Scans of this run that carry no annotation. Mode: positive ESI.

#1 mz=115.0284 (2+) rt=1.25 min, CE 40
SMALL PEAKS, ≤ 10 %: 69.034 / 72.937 / 79.018 / 82.515 / 85.520 / 88.023 / 90.948 / 92.013 / 93.037 / 97.029 / 97.991 / 100.991. MID-SIZE PEAKS, 10–50 %: 55.018 / 67.510 / 69.070 / 70.065 / 76.515 / 110.976 / 128.986 / 146.996 / 165.007. BIG PEAKS, > 50 %: 56.965.

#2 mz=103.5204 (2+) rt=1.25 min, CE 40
SMALL PEAKS, ≤ 10 %: 57.034 / 58.029 / 60.081 / 61.040 / 73.510 / 74.975 / 82.515 / 85.029 / 85.520 / 92.012 / 120.981. MID-SIZE PEAKS, 10–50 %: 55.018 / 58.066 / 60.045 / 67.510 / 76.515 / 110.975 / 128.986 / 146.997 / 165.007. BIG PEAKS, > 50 %: 56.965 / 84.960.

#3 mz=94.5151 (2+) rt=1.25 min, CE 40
SMALL PEAKS, ≤ 10 %: 51.995 / 58.029 / 64.955 / 74.975 / 76.979 / 81.033 / 85.520 / 96.045 / 101.916 / 110.976 / 116.002 / 117.220 / 124.451. MID-SIZE PEAKS, 10–50 %: 55.018 / 67.054 / 67.510 / 71.029 / 76.515 / 128.986 / 165.007. BIG PEAKS, > 50 %: 56.965 / 146.996.

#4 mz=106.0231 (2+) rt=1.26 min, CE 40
SMALL PEAKS, ≤ 10 %: 60.045 / 67.510 / 73.510 / 74.976 / 79.054 / 85.521 / 88.023 / 88.952 / 96.045 / 97.992 / 100.991 / 103.006 / 110.976 / 116.002 / 119.002. MID-SIZE PEAKS, 10–50 %: 55.018 / 76.515 / 97.008 / 128.985 / 146.997 / 165.008. BIG PEAKS, > 50 %: 56.965.

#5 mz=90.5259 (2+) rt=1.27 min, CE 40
SMALL PEAKS, ≤ 10 %: 58.505 / 68.012 / 74.975 / 79.018 / 85.520. MID-SIZE PEAKS, 10–50 %: 67.510 / 76.515 / 88.023. BIG PEAKS, > 50 %: 56.965.

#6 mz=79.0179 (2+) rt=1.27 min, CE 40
SMALL PEAKS, ≤ 10 %: 58.505 / 60.045 / 68.012 / 74.975 / 79.018 / 85.521 / 88.023 / 97.008. MID-SIZE PEAKS, 10–50 %: 67.510 / 76.515. BIG PEAKS, > 50 %: 56.965.

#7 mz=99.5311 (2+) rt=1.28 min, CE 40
SMALL PEAKS, ≤ 10 %: 55.018 / 58.505 / 60.045 / 70.013 / 71.049 / 72.044 / 74.976 / 77.013 / 77.017 / 78.997 / 83.013 / 86.018 / 87.004 / 97.007 / 97.028. MID-SIZE PEAKS, 10–50 %: 67.510 / 79.018 / 85.521 / 88.023. BIG PEAKS, > 50 %: 56.965 / 76.515.

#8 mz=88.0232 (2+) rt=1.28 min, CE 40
SMALL PEAKS, ≤ 10 %: 58.505 / 60.045 / 70.065 / 74.976 / 77.013 / 77.017 / 79.018 / 86.018 / 88.023. MID-SIZE PEAKS, 10–50 %: 67.510 / 85.521. BIG PEAKS, > 50 %: 56.965 / 76.515.

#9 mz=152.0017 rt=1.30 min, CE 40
SMALL PEAKS, ≤ 10 %: 78.997 / 99.003 / 100.024 / 105.004 / 123.013 / 126.046 / 128.020 / 137.984 / 146.997. MID-SIZE PEAKS, 10–50 %: 56.965 / 92.900 / 125.002. BIG PEAKS, > 50 %: 97.008.

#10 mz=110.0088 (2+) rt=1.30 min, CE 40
SMALL PEAKS, ≤ 10 %: 52.148 / 53.039 / 55.055 / 60.045 / 65.039 / 73.366 / 77.013 / 78.600 / 82.065 / 96.009 / 97.028 / 103.320 / 105.004 / 131.974. MID-SIZE PEAKS, 10–50 %: 67.055 / 79.018 / 85.520 / 87.004. BIG PEAKS, > 50 %: 56.965 / 67.510 / 76.515 / 88.023.

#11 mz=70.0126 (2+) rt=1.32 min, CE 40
SMALL PEAKS, ≤ 10 %: 50.697 / 55.484 / 58.505 / 64.373 / 80.598 / 85.520 / 90.428 / 110.737 / 119.215 / 134.579 / 135.619. MID-SIZE PEAKS, 10–50 %: 67.510 / 76.515. BIG PEAKS, > 50 %: 56.965.

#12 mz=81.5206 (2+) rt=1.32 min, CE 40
SMALL PEAKS, ≤ 10 %: 53.039 / 58.505 / 59.521 / 68.527 / 69.507 / 71.029 / 74.975 / 78.512 / 79.055 / 85.520 / 88.023 / 97.008. MID-SIZE PEAKS, 10–50 %: 60.958 / 67.510. BIG PEAKS, > 50 %: 56.965 / 76.515.

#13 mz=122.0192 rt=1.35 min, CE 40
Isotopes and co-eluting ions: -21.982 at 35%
SMALL PEAKS, ≤ 10 %: 56.902 / 60.987 / 79.054 / 80.993 / 81.045 / 85.963 / 95.049 / 97.029 / 99.003 / 105.003. MID-SIZE PEAKS, 10–50 %: 61.040 / 78.997 / 97.008 / 102.970. BIG PEAKS, > 50 %: 56.965 / 79.018 / 84.960 / 88.023 / 122.019.

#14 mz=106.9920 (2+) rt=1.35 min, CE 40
SMALL PEAKS, ≤ 10 %: 51.179 / 56.411 / 60.987 / 68.952 / 71.929 / 76.515 / 78.997 / 85.521 / 88.370 / 88.913 / 88.990 / 97.891 / 124.974 / 125.960 / 128.351 / 138.208 / 146.996. MID-SIZE PEAKS, 10–50 %: 79.054 / 83.523 / 88.953. BIG PEAKS, > 50 %: 56.965 / 97.008.

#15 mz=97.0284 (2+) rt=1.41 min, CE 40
SMALL PEAKS, ≤ 10 %: 55.018 / 55.055 / 60.045 / 60.987 / 70.029 / 71.013 / 72.937 / 74.518 / 77.013 / 79.018 / 80.013 / 83.523 / 95.031. MID-SIZE PEAKS, 10–50 %: 56.050 / 67.510 / 69.034 / 76.515 / 78.997 / 85.521 / 88.023. BIG PEAKS, > 50 %: 56.965 / 97.029.

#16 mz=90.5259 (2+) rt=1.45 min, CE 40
SMALL PEAKS, ≤ 10 %: 58.505 / 68.012 / 74.975 / 77.017 / 79.018 / 85.521 / 97.029. MID-SIZE PEAKS, 10–50 %: 67.510 / 88.023. BIG PEAKS, > 50 %: 56.965 / 76.515.

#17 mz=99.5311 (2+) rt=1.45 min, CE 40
SMALL PEAKS, ≤ 10 %: 55.018 / 58.505 / 60.045 / 60.987 / 70.013 / 71.049 / 72.045 / 74.975 / 77.013 / 78.997 / 79.519 / 83.013 / 86.018 / 97.029. MID-SIZE PEAKS, 10–50 %: 67.510 / 79.018 / 85.521 / 88.023 / 97.008. BIG PEAKS, > 50 %: 56.965 / 76.515.

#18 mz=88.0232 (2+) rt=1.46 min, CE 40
SMALL PEAKS, ≤ 10 %: 58.505 / 60.045 / 70.065 / 71.013 / 74.976 / 77.013 / 77.017 / 79.018 / 86.018 / 88.023. MID-SIZE PEAKS, 10–50 %: 67.510 / 85.521. BIG PEAKS, > 50 %: 56.965 / 76.515.

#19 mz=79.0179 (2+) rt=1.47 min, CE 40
SMALL PEAKS, ≤ 10 %: 58.505 / 74.976 / 77.017 / 79.018 / 85.521 / 88.023 / 97.008. MID-SIZE PEAKS, 10–50 %: 67.510 / 76.515. BIG PEAKS, > 50 %: 56.965.

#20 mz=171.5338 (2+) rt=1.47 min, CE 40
SMALL PEAKS, ≤ 10 %: 68.050 / 71.049 / 71.929 / 83.086 / 84.045 / 107.951 / 125.961 / 134.996 / 160.026 / 169.031 / 183.396 / 329.857. MID-SIZE PEAKS, 10–50 %: 56.965 / 72.044 / 89.071 / 98.976 / 102.970 / 116.986 / 120.981 / 148.977 / 155.045. BIG PEAKS, > 50 %: 84.960.

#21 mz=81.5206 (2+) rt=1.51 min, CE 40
SMALL PEAKS, ≤ 10 %: 53.039 / 54.782 / 58.505 / 61.254 / 69.507 / 71.029 / 74.975 / 78.512 / 79.018 / 79.054 / 85.521 / 90.484 / 97.947. MID-SIZE PEAKS, 10–50 %: 60.958 / 67.510 / 76.515. BIG PEAKS, > 50 %: 56.965.

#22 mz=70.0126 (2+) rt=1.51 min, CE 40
SMALL PEAKS, ≤ 10 %: 51.910 / 58.505 / 58.708 / 72.305 / 85.520 / 85.856 / 136.642. MID-SIZE PEAKS, 10–50 %: 67.510. BIG PEAKS, > 50 %: 56.965 / 76.515.

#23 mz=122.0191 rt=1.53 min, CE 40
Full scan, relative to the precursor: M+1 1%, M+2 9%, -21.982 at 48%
SMALL PEAKS, ≤ 10 %: 78.997 / 79.018 / 79.054 / 85.044 / 95.049 / 99.003 / 105.003. MID-SIZE PEAKS, 10–50 %: 56.965 / 61.040 / 97.008 / 102.970. BIG PEAKS, > 50 %: 84.960 / 122.019.

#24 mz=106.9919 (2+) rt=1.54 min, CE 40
SMALL PEAKS, ≤ 10 %: 60.958 / 69.010 / 71.930 / 72.110 / 73.110 / 83.523 / 84.015 / 86.731 / 89.939 / 95.049 / 122.638 / 125.012 / 143.836 / 183.909. MID-SIZE PEAKS, 10–50 %: 56.965 / 78.997 / 79.054 / 88.953 / 125.961. BIG PEAKS, > 50 %: 97.008.

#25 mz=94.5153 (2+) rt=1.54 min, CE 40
SMALL PEAKS, ≤ 10 %: 77.415 / 97.177. MID-SIZE PEAKS, 10–50 %: 51.995 / 55.055 / 55.608 / 58.029 / 64.955 / 76.979 / 83.007 / 83.523 / 85.521 / 91.010 / 105.370 / 135.726. BIG PEAKS, > 50 %: 56.965 / 67.054.

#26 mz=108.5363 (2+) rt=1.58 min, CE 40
SMALL PEAKS, ≤ 10 %: 60.045 / 61.495 / 79.018 / 79.054 / 80.049 / 114.508 / 144.268. MID-SIZE PEAKS, 10–50 %: 53.039 / 67.055 / 67.510 / 71.929 / 81.034 / 81.070 / 88.023 / 90.903 / 90.948 / 97.008 / 97.029 / 125.961. BIG PEAKS, > 50 %: 56.965 / 76.515 / 85.521.

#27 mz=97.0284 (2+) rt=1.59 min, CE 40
SMALL PEAKS, ≤ 10 %: 55.018 / 55.054 / 56.050 / 60.045 / 60.987 / 70.029 / 72.937 / 74.975 / 77.013 / 79.018 / 79.054 / 80.013 / 83.523 / 86.018 / 88.023. MID-SIZE PEAKS, 10–50 %: 67.510 / 69.034 / 76.515 / 78.997 / 85.521. BIG PEAKS, > 50 %: 56.965 / 97.029.

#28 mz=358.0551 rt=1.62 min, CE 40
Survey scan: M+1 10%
MID-SIZE PEAKS, 10–50 %: 56.965 / 112.051 / 198.018 / 244.024 / 323.129. BIG PEAKS, > 50 %: 84.960 / 216.030 / 226.013.

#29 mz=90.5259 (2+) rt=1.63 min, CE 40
SMALL PEAKS, ≤ 10 %: 58.505 / 74.975 / 77.017 / 79.018 / 85.520. MID-SIZE PEAKS, 10–50 %: 67.510 / 88.023. BIG PEAKS, > 50 %: 56.965 / 76.515.

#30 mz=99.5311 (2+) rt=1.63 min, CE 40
SMALL PEAKS, ≤ 10 %: 55.018 / 58.505 / 60.045 / 68.008 / 68.012 / 69.033 / 70.013 / 71.049 / 72.045 / 74.975 / 77.013 / 78.997 / 83.013 / 86.018 / 97.029. MID-SIZE PEAKS, 10–50 %: 67.510 / 79.018 / 85.521 / 88.023 / 97.008. BIG PEAKS, > 50 %: 56.965 / 76.515.

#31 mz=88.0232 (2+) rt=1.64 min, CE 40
SMALL PEAKS, ≤ 10 %: 58.505 / 60.045 / 70.065 / 74.975 / 77.013 / 77.017 / 79.018 / 86.018 / 88.023 / 97.029. MID-SIZE PEAKS, 10–50 %: 67.510 / 85.521. BIG PEAKS, > 50 %: 56.965 / 76.515.

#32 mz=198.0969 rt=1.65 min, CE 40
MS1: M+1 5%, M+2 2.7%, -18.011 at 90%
MID-SIZE PEAKS, 10–50 %: 80.682 / 190.688. BIG PEAKS, > 50 %: 85.029 / 174.985.

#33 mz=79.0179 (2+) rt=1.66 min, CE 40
SMALL PEAKS, ≤ 10 %: 58.505 / 74.975 / 79.018 / 88.023 / 97.008. MID-SIZE PEAKS, 10–50 %: 67.510 / 76.515 / 85.521. BIG PEAKS, > 50 %: 56.965.

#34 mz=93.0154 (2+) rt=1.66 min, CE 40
SMALL PEAKS, ≤ 10 %: 53.335 / 56.876 / 58.029 / 61.042 / 79.256 / 81.015 / 87.517 / 91.010 / 95.049 / 102.970 / 107.062 / 107.688. MID-SIZE PEAKS, 10–50 %: 57.034 / 69.507 / 75.026 / 84.960 / 90.020. BIG PEAKS, > 50 %: 56.965 / 60.958 / 78.512.

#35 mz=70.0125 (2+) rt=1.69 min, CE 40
SMALL PEAKS, ≤ 10 %: 55.938 / 58.505 / 61.162 / 62.572 / 74.975 / 94.540. MID-SIZE PEAKS, 10–50 %: 67.510 / 76.515. BIG PEAKS, > 50 %: 56.965.

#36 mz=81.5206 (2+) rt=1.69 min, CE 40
SMALL PEAKS, ≤ 10 %: 53.039 / 58.505 / 60.501 / 69.507 / 71.029 / 74.975 / 78.512 / 79.054 / 85.520 / 87.517 / 126.129. MID-SIZE PEAKS, 10–50 %: 60.958 / 67.510 / 76.515. BIG PEAKS, > 50 %: 56.965.

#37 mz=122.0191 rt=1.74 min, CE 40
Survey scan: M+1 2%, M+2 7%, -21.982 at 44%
SMALL PEAKS, ≤ 10 %: 78.997 / 79.054 / 85.963 / 88.925 / 94.065 / 95.049 / 97.028 / 99.003 / 105.003. MID-SIZE PEAKS, 10–50 %: 56.965 / 61.040 / 79.018 / 88.023 / 97.008 / 102.970. BIG PEAKS, > 50 %: 84.960 / 122.019.

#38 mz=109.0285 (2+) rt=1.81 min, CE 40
SMALL PEAKS, ≤ 10 %: 53.039 / 60.045 / 63.693 / 67.510 / 77.013 / 79.018 / 81.033 / 81.070 / 81.805 / 90.948 / 97.007 / 98.022 / 109.028 / 113.944. MID-SIZE PEAKS, 10–50 %: 67.054 / 76.515 / 85.521 / 88.023 / 88.515 / 97.520. BIG PEAKS, > 50 %: 56.965 / 84.044.

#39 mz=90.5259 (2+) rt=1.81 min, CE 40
SMALL PEAKS, ≤ 10 %: 58.505 / 74.975 / 79.018 / 97.028. MID-SIZE PEAKS, 10–50 %: 67.510 / 85.520 / 88.023. BIG PEAKS, > 50 %: 56.965 / 76.515.

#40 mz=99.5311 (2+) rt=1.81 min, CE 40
SMALL PEAKS, ≤ 10 %: 55.018 / 58.505 / 60.045 / 69.034 / 70.013 / 71.049 / 71.060 / 74.976 / 77.013 / 77.017 / 78.997 / 84.044 / 97.029 / 97.521. MID-SIZE PEAKS, 10–50 %: 67.510 / 72.044 / 79.018 / 85.521 / 88.023 / 97.008. BIG PEAKS, > 50 %: 56.965 / 76.515.

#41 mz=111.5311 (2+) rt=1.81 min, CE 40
SMALL PEAKS, ≤ 10 %: 55.055 / 56.050 / 69.045 / 69.070 / 70.065 / 70.942 / 74.976 / 77.013 / 83.049 / 84.081 / 85.521 / 97.029 / 106.526 / 182.783. MID-SIZE PEAKS, 10–50 %: 67.510 / 76.515 / 79.018 / 88.023 / 88.515 / 97.520. BIG PEAKS, > 50 %: 56.965 / 84.044.

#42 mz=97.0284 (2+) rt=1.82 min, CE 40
SMALL PEAKS, ≤ 10 %: 53.992 / 55.055 / 58.505 / 60.045 / 60.987 / 70.029 / 72.937 / 74.518 / 79.054 / 83.523 / 86.018 / 88.023. MID-SIZE PEAKS, 10–50 %: 56.050 / 67.510 / 69.034 / 78.997 / 79.018 / 80.013 / 85.521. BIG PEAKS, > 50 %: 56.965 / 76.515 / 97.029.

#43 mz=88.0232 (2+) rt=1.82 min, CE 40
SMALL PEAKS, ≤ 10 %: 58.505 / 60.045 / 70.065 / 74.976 / 77.013 / 77.017 / 79.018 / 86.018 / 88.023. MID-SIZE PEAKS, 10–50 %: 67.510 / 85.521. BIG PEAKS, > 50 %: 56.965 / 76.515.

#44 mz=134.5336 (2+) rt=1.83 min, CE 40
SMALL PEAKS, ≤ 10 %: 54.947 / 78.997 / 86.060 / 88.039 / 88.953 / 97.991 / 98.022 / 106.963 / 111.518 / 116.002 / 116.966 / 120.523 / 125.002 / 158.013. MID-SIZE PEAKS, 10–50 %: 88.515 / 97.008 / 100.023 / 106.526 / 109.028. BIG PEAKS, > 50 %: 56.965 / 84.044 / 97.520.

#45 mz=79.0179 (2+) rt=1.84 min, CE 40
SMALL PEAKS, ≤ 10 %: 58.505 / 61.040 / 74.976 / 77.017 / 79.018 / 85.521 / 88.023 / 97.008. MID-SIZE PEAKS, 10–50 %: 67.510 / 76.515. BIG PEAKS, > 50 %: 56.965.

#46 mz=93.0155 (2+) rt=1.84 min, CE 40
SMALL PEAKS, ≤ 10 %: 57.034 / 57.294 / 58.481 / 60.502 / 67.510 / 75.026 / 76.515 / 78.013 / 81.015 / 84.955 / 90.019 / 91.010 / 102.970 / 109.870 / 120.981 / 128.366. MID-SIZE PEAKS, 10–50 %: 78.512 / 84.959 / 87.517. BIG PEAKS, > 50 %: 56.965 / 60.958 / 69.507.

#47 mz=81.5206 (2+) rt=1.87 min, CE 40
SMALL PEAKS, ≤ 10 %: 53.039 / 58.505 / 59.521 / 69.507 / 71.029 / 74.971 / 74.975 / 78.512 / 79.018 / 79.054 / 85.521 / 88.023 / 89.387 / 97.008 / 112.457 / 118.697 / 153.888. MID-SIZE PEAKS, 10–50 %: 60.958 / 67.510. BIG PEAKS, > 50 %: 56.965 / 76.515.

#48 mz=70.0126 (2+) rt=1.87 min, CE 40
SMALL PEAKS, ≤ 10 %: 58.504 / 58.908 / 61.067 / 85.520 / 90.046 / 97.584 / 122.808. MID-SIZE PEAKS, 10–50 %: 67.510 / 76.515. BIG PEAKS, > 50 %: 56.965.

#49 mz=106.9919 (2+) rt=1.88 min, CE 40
SMALL PEAKS, ≤ 10 %: 52.018 / 60.958 / 74.518 / 78.997 / 88.990 / 89.464 / 92.168 / 110.854 / 116.664 / 125.011 / 125.961 / 159.725 / 166.072. MID-SIZE PEAKS, 10–50 %: 56.965 / 79.054 / 88.953. BIG PEAKS, > 50 %: 97.008.

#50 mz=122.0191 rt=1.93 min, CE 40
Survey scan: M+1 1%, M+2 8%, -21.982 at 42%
SMALL PEAKS, ≤ 10 %: 62.929 / 78.997 / 79.018 / 79.054 / 81.044 / 85.963 / 86.956 / 94.040 / 95.049 / 99.003 / 105.003. MID-SIZE PEAKS, 10–50 %: 56.965 / 61.040 / 88.023 / 97.008 / 102.970. BIG PEAKS, > 50 %: 84.960 / 122.019.

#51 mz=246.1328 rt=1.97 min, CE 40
MID-SIZE PEAKS, 10–50 %: 55.427 / 60.817 / 91.946 / 160.357 / 234.728. BIG PEAKS, > 50 %: 84.081 / 246.133.

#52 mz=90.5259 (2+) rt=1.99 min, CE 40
SMALL PEAKS, ≤ 10 %: 58.505 / 74.975 / 77.017 / 79.018 / 85.520 / 97.029. MID-SIZE PEAKS, 10–50 %: 67.510 / 88.023. BIG PEAKS, > 50 %: 56.965 / 76.515.

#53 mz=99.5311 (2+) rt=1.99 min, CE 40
SMALL PEAKS, ≤ 10 %: 58.505 / 60.045 / 70.012 / 71.049 / 72.044 / 74.975 / 77.013 / 77.017 / 78.997 / 83.013 / 86.018 / 97.028 / 98.012 / 115.007 / 133.017. MID-SIZE PEAKS, 10–50 %: 67.510 / 79.018 / 85.521 / 88.023 / 97.008. BIG PEAKS, > 50 %: 56.965 / 76.515.

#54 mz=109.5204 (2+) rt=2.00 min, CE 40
SMALL PEAKS, ≤ 10 %: 67.018 / 67.029 / 67.054 / 67.510 / 69.057 / 74.976 / 76.515 / 81.034 / 84.015 / 85.028 / 85.521 / 90.903 / 97.991 / 98.514 / 107.018 / 151.027. MID-SIZE PEAKS, 10–50 %: 82.065 / 89.007 / 98.012 / 115.007 / 133.017. BIG PEAKS, > 50 %: 56.965.

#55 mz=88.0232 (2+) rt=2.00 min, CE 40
SMALL PEAKS, ≤ 10 %: 58.505 / 60.045 / 70.065 / 74.975 / 77.013 / 79.018 / 86.018. MID-SIZE PEAKS, 10–50 %: 67.510 / 85.521 / 88.023. BIG PEAKS, > 50 %: 56.965 / 76.515.

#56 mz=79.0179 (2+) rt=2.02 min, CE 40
SMALL PEAKS, ≤ 10 %: 58.505 / 74.976 / 77.017 / 79.018 / 85.520 / 88.023 / 97.008. MID-SIZE PEAKS, 10–50 %: 67.510 / 76.515. BIG PEAKS, > 50 %: 56.965.

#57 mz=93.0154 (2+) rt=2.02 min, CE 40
SMALL PEAKS, ≤ 10 %: 50.621 / 57.034 / 60.502 / 66.401 / 73.457 / 78.013 / 90.020 / 91.010 / 97.556 / 102.970 / 121.091 / 148.531 / 173.334. MID-SIZE PEAKS, 10–50 %: 75.026 / 78.512 / 84.960. BIG PEAKS, > 50 %: 56.965 / 60.958 / 69.507.

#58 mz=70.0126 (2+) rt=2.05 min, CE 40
SMALL PEAKS, ≤ 10 %: 56.901 / 58.505 / 58.547 / 66.845 / 78.937 / 94.151. MID-SIZE PEAKS, 10–50 %: 67.510 / 76.515. BIG PEAKS, > 50 %: 56.965.

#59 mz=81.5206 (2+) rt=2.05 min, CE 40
SMALL PEAKS, ≤ 10 %: 53.039 / 58.505 / 59.803 / 68.012 / 69.507 / 71.029 / 73.306 / 74.976 / 77.017 / 79.018 / 79.054 / 85.521 / 88.023 / 97.008 / 106.501 / 153.581. MID-SIZE PEAKS, 10–50 %: 60.958 / 67.510 / 78.512. BIG PEAKS, > 50 %: 56.965 / 76.515.

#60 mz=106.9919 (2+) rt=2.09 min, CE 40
SMALL PEAKS, ≤ 10 %: 52.714 / 59.814 / 60.156 / 60.958 / 71.929 / 78.997 / 88.990 / 124.667 / 126.261 / 131.521 / 150.090 / 177.059 / 203.506 / 206.480. MID-SIZE PEAKS, 10–50 %: 56.965 / 79.054 / 88.953. BIG PEAKS, > 50 %: 97.008.

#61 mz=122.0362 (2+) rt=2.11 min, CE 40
SMALL PEAKS, ≤ 10 %: 58.505 / 77.013 / 78.997 / 79.054 / 95.049 / 97.991 / 99.003 / 116.002 / 179.023. MID-SIZE PEAKS, 10–50 %: 61.040 / 67.510 / 69.034 / 76.515 / 79.018 / 85.521 / 97.008 / 102.970 / 105.003 / 161.011. BIG PEAKS, > 50 %: 56.965 / 84.960 / 88.023.

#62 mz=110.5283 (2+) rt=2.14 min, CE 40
SMALL PEAKS, ≤ 10 %: 55.022 / 58.505 / 64.294 / 67.055 / 69.130 / 74.022 / 77.013 / 83.049 / 83.061 / 86.018 / 93.070 / 153.016. MID-SIZE PEAKS, 10–50 %: 55.055 / 67.510 / 69.034 / 76.515 / 79.018 / 85.521 / 88.023 / 161.012 / 179.023. BIG PEAKS, > 50 %: 56.965.

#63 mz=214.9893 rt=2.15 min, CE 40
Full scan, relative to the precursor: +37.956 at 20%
MID-SIZE PEAKS, 10–50 %: 72.351 / 95.731 / 112.538 / 172.942. BIG PEAKS, > 50 %: 56.965 / 190.953.

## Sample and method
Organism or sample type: Canis lupus familiaris
Mass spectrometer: Thermo Q Exactive Orbitrap
Sample: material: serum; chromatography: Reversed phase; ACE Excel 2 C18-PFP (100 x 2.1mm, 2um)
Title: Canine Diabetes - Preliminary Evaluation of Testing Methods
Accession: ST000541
